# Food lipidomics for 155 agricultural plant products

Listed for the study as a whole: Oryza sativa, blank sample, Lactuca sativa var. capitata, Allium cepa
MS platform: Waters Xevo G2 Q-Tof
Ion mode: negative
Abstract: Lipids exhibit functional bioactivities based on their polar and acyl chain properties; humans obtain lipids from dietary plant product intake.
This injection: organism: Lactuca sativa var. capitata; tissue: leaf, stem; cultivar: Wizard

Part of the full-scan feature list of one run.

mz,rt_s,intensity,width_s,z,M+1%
106.037,634,1.6e2,4,-,-
694.446,635,4.5e2,3,-,-
144.877,635,2.3e2,2,-,-
673.469,635,2.2e2,2,-,-
734.455,635,3.4e2,2,-,-
107.021,635,1.7e2,1,-,-
793.414,635,1.7e2,1,-,-
696.471,635,5.9e2,6,1,35
729.411,635,3.1e2,1,-,-
187.940,635,2.6e2,3,-,-
121.033,636,2.2e2,2,-,-
673.481,636,2.1e2,3,-,-
144.884,636,4.3e2,1,-,-
485.281,636,3.2e2,1,-,-
134.032,636,2.2e2,2,-,-
320.715,636,4.9e2,4,-,-
144.881,637,3.1e2,3,-,-
939.539,637,2.3e2,5,-,-
951.488,637,2.7e2,2,-,-
111.022,637,2.0e2,2,-,-
791.417,637,1.8e2,3,-,-
136.053,637,1.7e2,3,-,-
732.440,637,1.6e2,3,-,-
322.712,638,4.0e2,2,-,-
123.054,638,2.3e2,2,-,-
320.721,638,2.4e2,2,-,-
739.452,638,1.8e2,2,-,-
758.471,638,2.8e2,1,-,-
737.457,638,2.7e2,3,-,-
139.006,638,1.6e2,1,-,-
142.883,639,3.0e2,1,-,-
107.026,639,2.7e2,2,-,-
951.508,639,2.2e2,1,-,-
182.834,639,2.2e2,2,-,-
113.001,639,1.8e2,1,-,-
124.051,639,1.7e2,4,-,-
939.529,639,1.8e2,2,-,-
318.720,639,2.1e2,3,-,-
106.042,639,1.7e2,4,-,-
670.450,640,4.4e2,3,-,-
187.941,640,2.0e2,1,-,-
139.010,640,2.1e2,2,-,-
758.455,640,1.6e2,1,-,-
146.964,640,3.2e2,3,-,-
756.460,640,2.2e2,2,-,-
952.512,641,1.7e2,3,-,-
197.809,641,1.7e2,2,-,-
729.405,642,1.7e2,3,-,-
937.550,642,1.7e2,2,-,-
123.055,642,2.7e2,3,-,-
137.008,642,1.7e2,3,-,-
127.050,642,1.6e2,3,-,-
322.712,643,2.6e2,3,-,-
939.525,643,1.9e2,3,-,-
937.522,643,4.8e2,2,-,-
754.409,644,3.7e2,1,-,-
130.041,644,1.8e2,3,-,-
320.705,644,2.4e2,2,-,-
951.513,644,3.2e2,2,-,-
691.436,645,4.4e2,2,-,-
137.033,645,2.6e2,2,-,-
146.966,645,3.2e2,1,-,-
144.880,645,3.8e2,4,-,-
731.422,646,2.0e2,2,-,-
187.942,646,2.5e2,2,-,-
667.441,646,1.9e2,1,-,-
755.421,646,1.8e2,1,-,-
195.809,646,1.9e2,1,-,-
139.003,646,1.8e2,2,-,-
694.451,647,5.1e2,4,-,-
953.538,647,1.9e2,2,-,-
937.535,647,2.2e2,2,-,-
322.714,647,5.1e2,4,-,-
226.895,647,1.7e2,2,-,-
160.841,648,2.4e2,1,-,-
485.279,648,1.6e2,2,-,-
791.421,648,2.7e2,2,-,-
137.031,648,1.6e2,4,-,-
320.720,648,3.2e2,4,-,-
732.441,648,1.8e2,3,-,-
106.039,649,2.3e2,3,-,-
197.813,649,1.6e2,3,-,-
146.969,649,2.9e2,2,-,-
107.026,650,2.5e2,3,-,-
106.043,650,2.2e2,3,-,-
951.514,650,1.9e2,4,-,-
146.962,650,1.6e2,2,-,-
320.711,651,2.6e2,1,-,-
754.425,651,2.0e2,3,-,-
793.433,651,2.4e2,2,-,-
146.966,652,2.6e2,2,-,-
127.052,652,2.2e2,5,-,-
182.837,652,1.8e2,1,-,-
144.881,652,5.6e2,1,-,-
697.481,652,3.0e2,2,-,-
757.434,652,1.7e2,3,-,-
753.429,652,1.8e2,4,-,-
106.041,652,1.8e2,4,-,-
199.802,652,2.3e2,1,-,-
694.450,653,3.6e2,5,-,-
123.054,653,1.8e2,3,-,-
697.470,653,4.5e2,2,-,-
142.882,653,2.6e2,1,-,-
137.039,654,2.5e2,2,-,-
322.716,654,2.3e2,3,-,-
226.899,654,1.8e2,2,-,-
937.527,654,3.8e2,1,-,-
791.403,654,1.6e2,3,-,-
187.942,655,2.6e2,2,-,-
670.465,655,2.9e2,2,-,-
755.437,655,2.0e2,2,-,-
951.514,656,2.4e2,3,-,-
123.056,656,2.1e2,1,-,-
197.805,656,3.0e2,2,-,-
146.963,656,2.9e2,3,-,-
150.069,656,2.3e2,2,-,-
182.835,656,1.5e2,2,-,-
734.464,656,2.0e2,3,-,-
318.719,656,1.8e2,2,-,-
181.937,656,1.6e2,3,-,-
691.430,657,3.9e2,5,-,-
937.521,657,1.9e2,1,-,-
781.451,657,2.6e2,2,-,-
136.049,657,1.7e2,2,-,-
951.498,657,1.6e2,1,-,-
142.883,658,2.5e2,2,-,-
320.712,658,3.4e2,1,-,-
952.524,658,1.6e2,3,-,-
130.040,658,1.8e2,1,-,-
758.459,658,2.1e2,2,-,-
729.422,659,2.3e2,1,-,-
672.468,659,6.0e2,3,-,-
106.041,659,2.1e2,2,-,-
694.460,659,4.7e2,3,-,-
756.438,659,2.8e2,2,-,-
197.810,659,2.3e2,2,-,-
182.835,659,1.8e2,3,-,-
697.479,660,3.5e2,5,-,-
320.717,660,2.6e2,3,-,-
195.806,660,5.7e2,1,-,-
937.542,660,2.8e2,5,-,-
691.432,660,3.4e2,1,-,-
142.885,660,2.0e2,2,-,-
322.708,661,2.6e2,3,-,-
485.286,661,2.2e2,2,-,-
753.419,661,2.0e2,2,-,-
144.882,661,5.0e2,4,-,-
691.444,661,2.0e2,2,-,-
106.037,661,1.9e2,4,-,-
139.007,662,1.8e2,4,-,-
951.513,662,2.6e2,1,-,-
692.430,662,2.0e2,2,-,-
669.441,663,6.0e2,2,-,-
755.428,663,1.9e2,2,-,-
673.488,663,1.6e2,2,-,-
219.843,663,1.7e2,2,-,-
672.474,663,5.7e2,4,-,-
107.024,663,1.8e2,3,-,-
757.435,663,2.3e2,1,-,-
146.965,663,1.6e2,2,-,-
201.958,664,2.0e2,1,-,-
758.459,664,1.8e2,3,-,-
144.881,664,2.8e2,2,-,-
937.525,664,2.1e2,4,-,-
110.036,665,2.4e2,2,-,-
952.518,665,2.1e2,2,-,-
142.885,665,1.8e2,2,-,-
756.437,665,3.4e2,3,-,-
134.033,666,2.0e2,2,-,-
697.469,666,3.4e2,2,-,-
195.811,666,1.6e2,4,-,-
134.039,666,2.8e2,3,-,-
197.804,667,4.1e2,1,-,-
112.996,667,2.1e2,2,-,-
673.474,667,3.3e2,5,-,-
320.716,667,2.6e2,5,-,-
146.962,667,2.3e2,3,-,-
781.451,667,1.7e2,1,-,-
699.497,668,1.7e2,2,-,-
694.454,668,4.6e2,10,-,-
144.884,668,2.5e2,3,-,-
758.475,668,2.5e2,2,-,-
485.283,668,1.7e2,2,-,-
697.482,668,3.1e2,5,-,-
672.464,669,4.3e2,4,-,-
142.882,669,3.6e2,4,-,-
696.466,669,4.0e2,6,-,-
691.431,669,2.5e2,2,-,-
778.431,669,2.1e2,1,-,-
120.058,669,1.8e2,2,-,-
670.448,669,2.9e2,2,-,-
756.443,669,2.6e2,3,-,-
732.437,669,1.6e2,3,-,-
106.039,670,4.1e2,1,-,-
138.019,670,1.9e2,2,-,-
139.051,670,1.8e2,3,-,-
730.442,670,1.6e2,2,-,-
672.477,670,3.8e2,2,-,-
127.052,670,1.6e2,4,-,-
109.043,671,6.4e2,2,-,-
